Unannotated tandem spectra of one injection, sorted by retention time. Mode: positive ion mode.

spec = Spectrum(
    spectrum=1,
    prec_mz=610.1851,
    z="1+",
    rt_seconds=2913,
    m_z=[149.045, 167.056, 221.084, 239.095, 281.052, 285.010, 299.062, 344.977, 355.070, 400.985, 415.037, 418.996],
    y=[0.175, 0.049, 0.267, 0.178, 0.125, 0.333, 0.237, 0.055, 1.000, 0.107, 0.087, 0.084]
)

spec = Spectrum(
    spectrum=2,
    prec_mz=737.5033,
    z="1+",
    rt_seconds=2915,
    m_z=[95.086, 171.137, 184.073, 185.077, 227.200, 250.178, 311.295, 596.476, 737.514],
    y=[0.055, 0.074, 1.000, 0.120, 0.041, 0.050, 0.065, 0.244, 0.093]
)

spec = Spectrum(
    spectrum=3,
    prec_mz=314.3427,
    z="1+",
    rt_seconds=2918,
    m_z=[296.366, 297.252],
    y=[1.000, 0.088]
)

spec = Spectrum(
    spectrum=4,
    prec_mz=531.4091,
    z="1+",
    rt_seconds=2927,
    m_z=[111.042, 273.161, 291.166, 345.217, 513.421],
    y=[0.057, 0.405, 0.325, 1.000, 0.567]
)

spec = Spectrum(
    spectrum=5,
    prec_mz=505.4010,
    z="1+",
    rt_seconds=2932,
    m_z=[235.189, 281.094, 282.195, 283.184, 378.460, 417.205, 431.490, 445.512, 447.501, 449.143, 460.382, 469.407, 477.548, 487.469, 488.441, 489.278, 497.022, 505.407],
    y=[0.049, 0.066, 0.049, 0.083, 0.044, 0.068, 0.071, 0.107, 0.048, 0.103, 0.058, 0.172, 0.068, 1.000, 0.143, 0.045, 0.183, 0.660]
)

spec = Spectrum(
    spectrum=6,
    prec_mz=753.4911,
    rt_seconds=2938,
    m_z=[146.982, 184.073, 547.472, 548.475, 569.454, 570.458, 693.446, 694.450],
    y=[0.821, 0.111, 0.077, 0.306, 0.245, 1.000, 0.117, 0.646]
)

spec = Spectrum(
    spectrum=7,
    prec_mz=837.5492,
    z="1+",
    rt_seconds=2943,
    m_z=[652.652, 696.637, 752.606, 778.734],
    y=[0.204, 0.114, 1.000, 0.103]
)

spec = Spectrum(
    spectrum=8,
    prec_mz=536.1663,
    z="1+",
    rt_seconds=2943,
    m_z=[149.045, 167.056, 221.084, 223.064, 225.043, 239.095, 281.051, 299.062, 326.966, 341.018, 344.977, 359.029, 415.037, 423.172, 479.236],
    y=[0.649, 0.199, 0.103, 0.073, 0.083, 0.071, 0.580, 1.000, 0.067, 0.066, 0.354, 0.135, 0.131, 0.051, 0.068]
)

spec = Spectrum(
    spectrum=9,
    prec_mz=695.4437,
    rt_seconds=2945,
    m_z=[137.096, 146.982, 184.073, 185.077, 186.078, 193.159, 221.154, 281.248, 307.110, 309.280, 363.172, 419.235, 475.299, 527.251, 555.324, 583.320, 639.381, 695.447],
    y=[0.064, 0.110, 1.000, 0.364, 0.250, 0.133, 0.655, 0.123, 0.070, 0.156, 0.999, 0.765, 0.134, 0.061, 0.117, 0.163, 0.249, 0.156]
)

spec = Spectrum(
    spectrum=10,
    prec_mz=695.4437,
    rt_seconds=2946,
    m_z=[184.034, 363.214, 419.331, 475.367, 621.558, 639.473, 647.526, 677.519],
    y=[0.044, 0.065, 0.153, 0.199, 0.088, 0.422, 1.000, 0.134]
)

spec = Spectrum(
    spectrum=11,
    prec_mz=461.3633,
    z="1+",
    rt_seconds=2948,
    m_z=[99.120, 141.105, 149.087, 155.136, 288.101, 289.192, 303.168, 307.226, 321.248, 443.459],
    y=[0.246, 0.567, 0.081, 0.507, 0.070, 1.000, 0.880, 0.325, 0.230, 0.073]
)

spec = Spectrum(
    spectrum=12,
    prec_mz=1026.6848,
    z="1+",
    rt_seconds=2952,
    m_z=[227.287, 255.229, 283.249, 510.477, 520.665, 521.802, 522.613, 753.855, 876.769, 898.728, 911.812, 942.067, 960.013, 967.005, 991.005, 994.964, 1008.762, 1009.716],
    y=[0.140, 0.126, 0.146, 0.157, 0.182, 0.127, 0.115, 0.213, 0.228, 0.116, 0.123, 0.169, 0.108, 0.148, 0.113, 0.109, 1.000, 0.645]
)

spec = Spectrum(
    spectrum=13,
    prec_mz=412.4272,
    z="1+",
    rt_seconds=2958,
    m_z=[300.342, 301.216, 312.730, 338.397, 352.417, 353.369, 370.349, 394.422, 395.309],
    y=[0.121, 0.277, 0.041, 0.084, 0.053, 0.041, 0.050, 1.000, 0.339]
)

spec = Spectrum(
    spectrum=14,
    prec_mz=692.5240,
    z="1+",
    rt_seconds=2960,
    m_z=[184.064, 185.040, 569.527, 675.602],
    y=[1.000, 0.169, 0.306, 0.058]
)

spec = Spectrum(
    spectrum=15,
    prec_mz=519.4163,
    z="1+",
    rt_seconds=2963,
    m_z=[281.219, 330.402, 357.429, 431.473, 445.457, 460.926, 461.563, 463.413, 487.592, 501.581, 502.581, 503.327],
    y=[0.050, 0.049, 0.053, 0.046, 0.042, 0.048, 0.093, 0.064, 0.093, 1.000, 0.102, 0.106]
)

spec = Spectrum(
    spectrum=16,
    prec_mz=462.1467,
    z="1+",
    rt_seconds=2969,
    m_z=[149.045, 150.043, 167.056, 228.158, 263.316, 325.987, 341.019, 342.019, 359.028, 360.029, 398.404, 430.088],
    y=[0.223, 0.058, 0.098, 0.045, 0.041, 0.046, 0.173, 0.456, 0.344, 1.000, 0.040, 0.253]
)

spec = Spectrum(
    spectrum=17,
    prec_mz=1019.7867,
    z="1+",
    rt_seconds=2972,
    m_z=[499.376, 575.524, 625.545, 692.504, 759.629, 791.526, 796.495, 926.148, 930.692, 934.848, 943.858, 959.568, 961.762, 975.723, 983.802, 987.902, 1001.879, 1002.796],
    y=[0.357, 0.225, 0.273, 0.240, 0.332, 0.230, 0.355, 0.297, 0.263, 0.634, 0.531, 0.379, 0.360, 0.471, 0.473, 0.409, 1.000, 0.356]
)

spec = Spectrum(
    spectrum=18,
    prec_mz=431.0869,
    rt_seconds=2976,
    m_z=[341.096, 342.097, 343.056, 343.738],
    y=[0.183, 0.199, 1.000, 0.052]
)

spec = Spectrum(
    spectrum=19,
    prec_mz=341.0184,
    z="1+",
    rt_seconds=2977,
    m_z=[91.058, 324.987, 325.987, 341.018],
    y=[0.026, 0.362, 0.409, 1.000]
)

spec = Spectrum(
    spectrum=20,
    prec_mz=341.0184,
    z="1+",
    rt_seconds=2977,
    m_z=[324.353, 325.139, 326.015, 327.046],
    y=[0.117, 0.498, 1.000, 0.403]
)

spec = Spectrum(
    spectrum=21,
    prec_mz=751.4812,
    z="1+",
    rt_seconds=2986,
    m_z=[610.640, 647.555, 705.578],
    y=[0.146, 0.192, 1.000]
)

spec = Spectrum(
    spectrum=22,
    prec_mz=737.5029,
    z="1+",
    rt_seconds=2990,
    m_z=[146.982, 184.073, 369.713, 554.491, 605.377, 639.438, 647.431, 661.434, 678.484],
    y=[0.150, 0.412, 0.046, 1.000, 0.119, 0.175, 0.041, 0.090, 0.351]
)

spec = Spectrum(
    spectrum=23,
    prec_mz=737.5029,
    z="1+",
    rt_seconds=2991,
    m_z=[552.607, 554.640, 596.674, 639.650, 677.668, 678.593, 679.571, 719.014, 719.790, 720.683],
    y=[0.233, 0.057, 0.142, 0.096, 0.110, 1.000, 0.560, 0.052, 0.102, 0.073]
)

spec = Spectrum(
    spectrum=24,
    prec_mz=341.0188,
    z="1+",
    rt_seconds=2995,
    m_z=[324.987, 341.018],
    y=[0.363, 1.000]
)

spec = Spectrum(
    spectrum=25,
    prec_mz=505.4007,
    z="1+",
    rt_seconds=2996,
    m_z=[281.115, 283.064, 295.366, 309.367, 333.346, 343.169, 361.271, 403.430, 405.491, 416.927, 431.350, 445.503, 447.289, 459.514, 469.518, 487.542, 488.456, 496.955],
    y=[0.074, 0.070, 0.054, 0.052, 0.054, 0.059, 0.077, 0.062, 0.055, 0.079, 0.051, 0.153, 0.077, 0.132, 0.160, 1.000, 0.221, 0.308]
)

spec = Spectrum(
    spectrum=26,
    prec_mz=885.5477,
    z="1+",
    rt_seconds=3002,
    m_z=[282.993, 603.614, 625.591, 643.588],
    y=[1.000, 0.452, 0.595, 0.088]
)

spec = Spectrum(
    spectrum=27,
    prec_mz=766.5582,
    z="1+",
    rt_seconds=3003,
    m_z=[184.122, 579.240, 580.906, 581.666, 583.504, 624.874, 625.689, 661.425, 679.572, 680.704, 706.711, 707.561, 708.737, 720.232, 730.661, 731.773, 748.646, 749.617],
    y=[0.157, 0.042, 0.046, 0.081, 0.046, 0.069, 1.000, 0.059, 0.651, 0.046, 0.055, 0.208, 0.145, 0.051, 0.046, 0.062, 0.176, 0.549]
)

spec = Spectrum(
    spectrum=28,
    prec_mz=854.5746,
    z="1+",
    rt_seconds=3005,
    m_z=[183.969, 228.273, 255.221, 256.276, 283.317, 284.247, 550.354, 599.540, 600.404, 671.606, 725.641, 753.741, 767.584, 769.691, 794.616, 795.688, 836.722, 837.635],
    y=[1.000, 0.061, 0.249, 0.194, 0.088, 0.079, 0.064, 0.066, 0.068, 0.146, 0.111, 0.141, 0.360, 0.160, 0.238, 0.759, 0.156, 0.252]
)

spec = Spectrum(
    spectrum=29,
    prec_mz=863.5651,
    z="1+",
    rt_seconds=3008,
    m_z=[146.982, 184.073, 194.076, 207.998, 309.277, 310.939, 317.806, 431.840, 573.485, 595.470, 628.094, 680.523, 719.463, 778.535, 827.858],
    y=[0.636, 0.270, 0.051, 0.080, 0.096, 0.061, 0.060, 0.058, 0.170, 1.000, 0.058, 0.103, 0.517, 0.400, 0.067]
)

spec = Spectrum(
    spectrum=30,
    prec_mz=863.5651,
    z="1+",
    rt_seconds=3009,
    m_z=[603.653, 678.628, 727.583, 765.701, 778.622, 803.659, 804.728, 831.835, 845.816],
    y=[0.062, 0.128, 0.048, 0.044, 1.000, 0.102, 0.064, 0.047, 0.188]
)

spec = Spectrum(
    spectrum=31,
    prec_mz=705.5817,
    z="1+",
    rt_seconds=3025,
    m_z=[184.050, 185.048, 186.089, 686.639, 687.741],
    y=[1.000, 0.282, 0.067, 0.054, 0.150]
)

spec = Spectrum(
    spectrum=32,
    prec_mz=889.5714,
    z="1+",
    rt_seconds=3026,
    m_z=[341.323, 342.373, 343.407, 627.670, 628.648, 629.652, 758.775, 857.788, 871.768],
    y=[0.062, 0.044, 0.041, 0.185, 0.380, 1.000, 0.065, 0.083, 0.101]
)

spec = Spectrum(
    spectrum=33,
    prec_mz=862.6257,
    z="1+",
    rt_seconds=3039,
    m_z=[520.593, 538.558, 677.691, 844.730],
    y=[0.392, 0.103, 0.074, 1.000]
)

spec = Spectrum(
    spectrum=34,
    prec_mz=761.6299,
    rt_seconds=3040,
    m_z=[184.012, 185.042, 281.052, 282.061, 283.107, 309.256, 430.125, 431.183, 432.172, 504.246, 505.227, 506.240, 576.592, 633.358, 702.523, 703.674, 731.509, 743.727],
    y=[1.000, 0.157, 0.172, 0.092, 0.144, 0.055, 0.079, 0.068, 0.057, 0.073, 0.138, 0.186, 0.394, 0.086, 0.048, 0.252, 0.052, 0.281]
)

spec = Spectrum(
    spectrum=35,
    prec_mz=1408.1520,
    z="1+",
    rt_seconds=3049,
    m_z=[703.694, 704.690, 705.679, 718.730, 886.711, 887.783, 888.766],
    y=[0.620, 1.000, 0.506, 0.047, 0.308, 0.672, 0.440]
)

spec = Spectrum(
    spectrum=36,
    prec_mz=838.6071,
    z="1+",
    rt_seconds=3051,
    m_z=[651.708, 652.661, 653.646, 697.662],
    y=[0.062, 0.115, 1.000, 0.231]
)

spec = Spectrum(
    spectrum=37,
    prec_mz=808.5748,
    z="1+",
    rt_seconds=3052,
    m_z=[184.056, 185.015, 186.044, 255.220, 537.463, 621.536, 623.625, 649.574, 650.531, 666.605, 762.717],
    y=[1.000, 0.246, 0.067, 0.131, 0.082, 0.162, 0.160, 0.086, 0.268, 0.081, 0.093]
)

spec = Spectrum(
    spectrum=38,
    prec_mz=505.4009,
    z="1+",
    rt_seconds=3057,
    m_z=[261.128, 267.286, 283.119, 295.725, 343.123, 431.466, 445.533, 446.672, 447.532, 449.723, 473.707, 474.802, 487.543, 488.541, 489.490, 496.374, 497.242],
    y=[0.042, 0.052, 0.111, 0.057, 0.042, 0.068, 0.069, 0.044, 0.084, 0.059, 0.266, 0.064, 1.000, 0.212, 0.044, 0.147, 0.156]
)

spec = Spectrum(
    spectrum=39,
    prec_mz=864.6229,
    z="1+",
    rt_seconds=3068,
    m_z=[241.294, 441.442, 623.702, 647.514, 677.883, 679.763, 732.640, 777.649, 779.663, 788.804, 804.892, 805.726, 806.681, 829.925, 832.761, 846.141, 846.826, 847.844],
    y=[0.075, 0.087, 0.074, 0.065, 0.095, 1.000, 0.063, 0.127, 0.404, 0.084, 0.176, 0.070, 0.451, 0.070, 0.072, 0.071, 0.423, 0.253]
)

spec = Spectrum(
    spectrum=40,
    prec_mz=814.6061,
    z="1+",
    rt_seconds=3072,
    m_z=[627.628, 628.616, 629.617, 673.582, 755.600, 796.663],
    y=[0.139, 0.128, 1.000, 0.291, 0.131, 0.074]
)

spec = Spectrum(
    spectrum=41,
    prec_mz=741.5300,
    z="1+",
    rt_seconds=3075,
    m_z=[146.982, 162.956, 184.073, 185.077, 536.476, 558.460, 682.456],
    y=[0.227, 1.000, 0.946, 0.124, 0.078, 0.207, 0.504]
)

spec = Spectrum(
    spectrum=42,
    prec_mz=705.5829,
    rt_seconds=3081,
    m_z=[184.073, 185.077, 186.078],
    y=[1.000, 0.255, 0.111]
)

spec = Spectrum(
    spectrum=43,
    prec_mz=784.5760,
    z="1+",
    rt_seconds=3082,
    m_z=[184.022, 185.007, 185.990, 207.934, 577.587, 599.616, 686.645, 697.538, 724.544, 725.641],
    y=[1.000, 0.229, 0.050, 0.167, 0.155, 0.065, 0.120, 0.164, 0.045, 0.056]
)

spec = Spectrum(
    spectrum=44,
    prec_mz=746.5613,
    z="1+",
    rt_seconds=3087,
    m_z=[184.010, 184.984, 186.023, 686.559, 687.518],
    y=[1.000, 0.251, 0.066, 0.044, 0.115]
)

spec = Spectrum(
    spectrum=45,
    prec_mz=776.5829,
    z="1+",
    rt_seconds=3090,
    m_z=[184.025, 591.619, 635.597, 758.698],
    y=[0.637, 0.229, 1.000, 0.052]
)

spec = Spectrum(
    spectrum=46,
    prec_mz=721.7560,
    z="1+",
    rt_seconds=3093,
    m_z=[184.073, 185.077, 186.078],
    y=[1.000, 0.218, 0.149]
)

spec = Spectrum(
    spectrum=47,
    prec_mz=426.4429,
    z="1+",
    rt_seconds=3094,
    m_z=[324.362, 380.425, 396.420, 408.420],
    y=[0.040, 0.087, 0.089, 1.000]
)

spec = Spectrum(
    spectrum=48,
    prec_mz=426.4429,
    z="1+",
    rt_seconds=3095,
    m_z=[370.410, 408.489, 409.367, 426.438],
    y=[0.046, 1.000, 0.245, 0.238]
)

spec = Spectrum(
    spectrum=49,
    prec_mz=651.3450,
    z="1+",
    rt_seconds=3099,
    m_z=[295.340, 322.093, 632.746, 634.287],
    y=[0.634, 0.310, 0.095, 1.000]
)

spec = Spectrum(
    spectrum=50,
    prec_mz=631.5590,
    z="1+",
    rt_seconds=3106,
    m_z=[145.092, 267.314, 268.332, 272.304, 289.290, 290.298, 291.250, 342.393, 345.261, 346.337, 347.316, 557.645, 571.493, 573.575, 575.565, 595.583, 613.622, 614.537],
    y=[0.070, 0.069, 0.140, 0.104, 0.079, 0.130, 0.088, 0.070, 0.236, 0.395, 0.396, 0.107, 0.095, 0.143, 0.106, 0.134, 1.000, 0.069]
)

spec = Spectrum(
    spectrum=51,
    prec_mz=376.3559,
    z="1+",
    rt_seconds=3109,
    m_z=[163.116, 243.146, 248.184, 262.255, 264.266, 298.221, 299.181, 309.227, 313.262, 316.214, 318.314, 331.360, 332.224, 334.229, 341.272, 358.270, 359.169, 367.911],
    y=[0.046, 0.051, 0.055, 0.042, 0.044, 0.042, 0.045, 0.046, 0.089, 0.102, 0.081, 0.056, 0.044, 0.057, 0.318, 0.850, 1.000, 0.045]
)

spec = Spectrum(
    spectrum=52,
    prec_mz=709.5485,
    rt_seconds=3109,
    m_z=[184.073, 185.077, 186.078],
    y=[1.000, 0.347, 0.301]
)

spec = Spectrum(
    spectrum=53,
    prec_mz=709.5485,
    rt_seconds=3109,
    m_z=[183.994, 184.998, 185.987, 187.035, 649.750, 650.557, 651.550, 691.702],
    y=[1.000, 0.408, 0.327, 0.065, 0.049, 0.041, 0.041, 0.072]
)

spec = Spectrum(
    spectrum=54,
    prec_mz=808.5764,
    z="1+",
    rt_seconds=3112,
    m_z=[184.040, 185.047, 186.070, 623.609, 749.559],
    y=[1.000, 0.229, 0.061, 0.126, 0.145]
)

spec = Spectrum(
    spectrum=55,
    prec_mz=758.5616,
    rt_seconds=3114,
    m_z=[184.018, 184.986, 186.104, 280.967, 341.037, 355.156, 429.128, 503.154, 740.732],
    y=[1.000, 0.245, 0.092, 0.229, 0.061, 0.042, 0.138, 0.275, 0.058]
)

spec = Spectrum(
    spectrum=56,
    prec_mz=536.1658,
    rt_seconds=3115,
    m_z=[149.045, 167.056, 221.084, 223.064, 225.043, 239.095, 281.051, 299.062, 326.966, 341.018, 344.977, 359.029, 415.037],
    y=[0.516, 0.159, 0.097, 0.097, 0.045, 0.065, 0.542, 1.000, 0.046, 0.079, 0.261, 0.147, 0.342]
)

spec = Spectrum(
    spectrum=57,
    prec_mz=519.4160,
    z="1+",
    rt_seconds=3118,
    m_z=[165.213, 193.219, 210.268, 431.906, 459.526, 483.576, 487.685, 491.134, 501.569, 502.414, 503.234, 510.955],
    y=[0.044, 0.051, 0.041, 0.040, 0.109, 0.063, 0.062, 0.047, 1.000, 0.203, 0.057, 0.041]
)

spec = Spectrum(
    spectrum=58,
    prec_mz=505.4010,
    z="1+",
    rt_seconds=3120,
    m_z=[281.260, 282.242, 283.191, 299.194, 363.082, 389.389, 393.470, 416.916, 445.461, 447.384, 449.494, 459.521, 469.539, 473.575, 477.407, 487.531, 488.691, 496.873],
    y=[0.041, 0.044, 0.072, 0.042, 0.043, 0.072, 0.085, 0.109, 0.103, 0.086, 0.209, 0.078, 0.052, 0.299, 0.059, 1.000, 0.103, 0.060]
)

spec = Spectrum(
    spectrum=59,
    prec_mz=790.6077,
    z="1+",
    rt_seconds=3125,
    m_z=[95.086, 184.073, 185.077, 605.543, 649.519],
    y=[0.055, 1.000, 0.055, 0.102, 0.201]
)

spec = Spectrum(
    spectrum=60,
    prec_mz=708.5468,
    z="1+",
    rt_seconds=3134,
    m_z=[184.073, 185.077, 186.078],
    y=[1.000, 0.264, 0.125]
)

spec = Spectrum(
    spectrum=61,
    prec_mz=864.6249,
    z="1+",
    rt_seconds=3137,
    m_z=[522.703, 540.629, 679.714, 702.729, 723.705, 732.676, 733.695, 734.362, 806.878, 846.836, 847.768],
    y=[0.045, 0.533, 0.223, 0.065, 0.057, 0.203, 1.000, 0.048, 0.070, 0.049, 0.042]
)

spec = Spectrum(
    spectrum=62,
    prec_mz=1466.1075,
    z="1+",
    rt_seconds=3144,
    m_z=[732.670, 733.655, 734.637, 746.698, 747.692, 748.760, 915.810, 916.737],
    y=[0.850, 1.000, 0.265, 0.126, 0.153, 0.048, 0.041, 0.059]
)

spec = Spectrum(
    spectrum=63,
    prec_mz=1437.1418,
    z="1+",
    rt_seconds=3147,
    m_z=[704.902, 705.701, 719.819, 732.683, 733.694, 746.728, 915.709, 916.706],
    y=[0.050, 0.665, 0.046, 1.000, 0.045, 0.101, 0.979, 0.055]
)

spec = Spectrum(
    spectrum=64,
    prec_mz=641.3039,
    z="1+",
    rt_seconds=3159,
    m_z=[267.289, 340.062, 623.081, 624.276],
    y=[0.632, 0.235, 0.054, 1.000]
)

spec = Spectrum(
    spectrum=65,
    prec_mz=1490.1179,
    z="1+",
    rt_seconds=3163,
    m_z=[732.651, 733.654, 746.695, 757.839, 758.672, 772.692, 915.772, 941.771, 1431.251],
    y=[0.979, 0.050, 0.159, 0.067, 1.000, 0.151, 0.058, 0.068, 0.063]
)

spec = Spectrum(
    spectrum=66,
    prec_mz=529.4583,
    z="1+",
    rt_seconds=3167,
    m_z=[389.460, 412.501, 455.369, 473.506, 511.616, 512.411, 521.061],
    y=[0.042, 1.000, 0.040, 0.052, 0.215, 0.132, 0.041]
)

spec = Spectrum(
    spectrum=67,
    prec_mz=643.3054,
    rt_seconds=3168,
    m_z=[267.248, 268.247, 269.315, 340.012, 341.029, 342.058, 625.116, 626.228],
    y=[0.264, 0.123, 0.110, 0.072, 0.044, 0.099, 0.108, 1.000]
)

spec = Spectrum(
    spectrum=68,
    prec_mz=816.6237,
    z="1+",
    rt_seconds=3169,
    m_z=[184.085, 629.685, 630.682, 631.674, 633.621, 675.668, 718.752, 756.694, 757.592, 758.742, 798.723, 799.818],
    y=[0.161, 0.209, 0.160, 1.000, 0.081, 0.794, 0.047, 0.054, 0.526, 0.045, 0.151, 0.183]
)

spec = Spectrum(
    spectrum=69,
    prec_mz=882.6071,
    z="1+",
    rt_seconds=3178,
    m_z=[184.122, 308.150, 309.174, 625.753, 626.635, 627.718, 628.447, 765.876, 781.789, 795.664, 797.102, 822.760, 823.618, 824.607, 850.865, 864.142, 864.960, 865.810],
    y=[0.378, 0.052, 0.053, 0.175, 0.562, 1.000, 0.055, 0.080, 0.076, 0.200, 0.070, 0.108, 0.141, 0.052, 0.049, 0.064, 0.180, 0.056]
)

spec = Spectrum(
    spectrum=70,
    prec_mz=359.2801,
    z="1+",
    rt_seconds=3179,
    m_z=[110.949, 115.984, 117.063, 134.973, 149.176, 215.217, 216.232, 227.218, 243.203, 247.172, 275.281, 281.284, 299.306, 303.255, 311.022, 324.266, 342.254, 351.961],
    y=[0.110, 0.124, 0.087, 1.000, 0.112, 0.096, 0.104, 0.087, 0.141, 0.979, 0.107, 0.107, 0.097, 0.150, 0.080, 0.110, 0.086, 0.085]
)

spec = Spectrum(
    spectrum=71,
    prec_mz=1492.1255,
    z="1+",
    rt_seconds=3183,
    m_z=[732.676, 733.659, 734.656, 746.714, 747.679, 758.666, 759.685, 760.642, 772.683, 773.693, 774.710, 915.770, 916.782, 941.742, 942.813, 1432.221, 1433.327],
    y=[0.810, 0.849, 0.238, 0.102, 0.159, 0.826, 1.000, 0.274, 0.108, 0.149, 0.048, 0.044, 0.061, 0.047, 0.060, 0.072, 0.056]
)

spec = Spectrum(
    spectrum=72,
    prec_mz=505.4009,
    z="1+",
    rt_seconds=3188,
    m_z=[165.130, 281.161, 283.112, 445.493, 447.368, 449.439, 473.566, 475.652, 487.508, 488.499, 497.117],
    y=[0.053, 0.066, 0.076, 0.040, 0.094, 0.182, 0.071, 0.060, 1.000, 0.088, 0.179]
)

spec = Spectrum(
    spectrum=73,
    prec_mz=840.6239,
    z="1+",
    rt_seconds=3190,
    m_z=[653.642, 654.656, 655.686, 699.638, 755.739, 780.773, 782.686, 822.695],
    y=[0.054, 0.073, 1.000, 0.430, 0.108, 0.051, 0.051, 0.064]
)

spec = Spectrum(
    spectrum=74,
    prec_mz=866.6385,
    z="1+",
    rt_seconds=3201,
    m_z=[303.305, 305.350, 307.278, 309.333, 611.685, 625.730, 681.813, 683.605, 725.640, 742.986, 743.747, 781.690, 806.918, 807.639, 808.724, 830.935, 848.810, 849.827],
    y=[0.136, 0.178, 0.347, 0.310, 0.059, 0.052, 0.539, 0.250, 0.242, 0.055, 0.097, 1.000, 0.093, 0.079, 0.267, 0.059, 0.147, 0.145]
)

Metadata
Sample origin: Homo sapiens
Acquired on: LTQ Orbitrap Velos
Preparation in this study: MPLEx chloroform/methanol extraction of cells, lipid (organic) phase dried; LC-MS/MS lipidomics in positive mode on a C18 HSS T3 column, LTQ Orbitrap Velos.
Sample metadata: time: 0 h; treatment: icMERS-CoV infection; material: primary lung fibroblasts; method: lipidomics LC-MS/MS, HSST3 column, positive mode
Data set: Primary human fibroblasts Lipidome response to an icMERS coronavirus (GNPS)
